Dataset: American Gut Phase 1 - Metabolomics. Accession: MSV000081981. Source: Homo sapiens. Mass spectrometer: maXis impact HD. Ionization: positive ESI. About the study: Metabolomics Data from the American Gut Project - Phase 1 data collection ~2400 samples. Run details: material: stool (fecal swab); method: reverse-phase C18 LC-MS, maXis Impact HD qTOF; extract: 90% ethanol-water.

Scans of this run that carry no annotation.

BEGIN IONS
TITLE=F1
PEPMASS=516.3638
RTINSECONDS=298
89.0584 3
133.0846 4
171.1377 100
172.1404 11
177.1115 3
497.3320 20
498.3339 6
514.3585 25
END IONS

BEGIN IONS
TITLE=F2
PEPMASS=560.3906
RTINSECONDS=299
89.0585 5
133.0856 6
171.1377 100
172.1406 12
177.1128 3
541.3587 20
542.3607 4
558.3856 44
560.3912 2
END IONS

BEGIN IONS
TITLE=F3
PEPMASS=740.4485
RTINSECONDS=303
133.0847 2
171.1373 3
172.1403 3
243.1206 2
403.2518 2
595.3337 3
596.3318 2
737.4988 2
740.4493 100
END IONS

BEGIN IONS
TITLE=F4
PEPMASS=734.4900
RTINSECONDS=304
89.0583 5
133.0841 6
171.1376 100
172.1376 9
177.1162 3
343.1335 3
595.2997 3
717.4624 7
718.4692 4
734.4934 66
END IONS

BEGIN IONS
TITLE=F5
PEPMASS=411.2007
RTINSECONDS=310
93.0676 7
119.0831 12
121.0987 6
149.1318 17
291.1564 10
349.1993 20
351.1662 13
405.1660 8
409.2185 53
411.2012 100
END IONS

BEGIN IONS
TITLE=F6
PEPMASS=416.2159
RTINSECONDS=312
107.0850 2
119.0849 100
120.0891 15
135.0799 12
END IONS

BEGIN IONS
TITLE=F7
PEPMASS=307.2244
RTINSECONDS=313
81.0689 6
129.0663 4
161.1326 4
172.9541 5
185.1526 13
202.0316 9
203.0719 5
285.1237 4
290.1156 5
307.2262 100
END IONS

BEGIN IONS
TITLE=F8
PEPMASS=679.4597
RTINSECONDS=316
155.0968 2
335.1709 3
375.1588 2
442.2075 3
487.3067 2
570.2726 3
647.3391 2
671.4062 3
677.2997 2
679.4633 100
END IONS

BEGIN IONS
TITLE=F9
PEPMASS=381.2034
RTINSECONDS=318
121.0618 8
127.0801 5
141.0571 6
149.0950 6
155.0691 11
228.0737 13
375.8997 6
379.2834 31
379.3419 5
381.2043 100
END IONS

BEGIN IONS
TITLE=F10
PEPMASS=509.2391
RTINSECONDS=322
93.0700 20
139.1093 13
210.1404 14
232.2109 12
330.1837 12
389.1980 21
390.1855 14
449.2130 29
506.2574 21
509.2448 100
END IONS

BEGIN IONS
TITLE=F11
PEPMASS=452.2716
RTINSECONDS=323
135.1142 10
165.0925 5
217.1096 5
237.2152 6
282.2799 16
311.2575 100
312.2583 15
405.1565 5
434.2838 6
445.1507 5
END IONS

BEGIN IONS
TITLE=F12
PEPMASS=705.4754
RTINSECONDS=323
161.1338 4
195.1391 5
201.1661 5
247.1692 8
339.2635 4
355.2568 4
357.2771 100
358.2840 27
359.2872 5
375.2872 11
END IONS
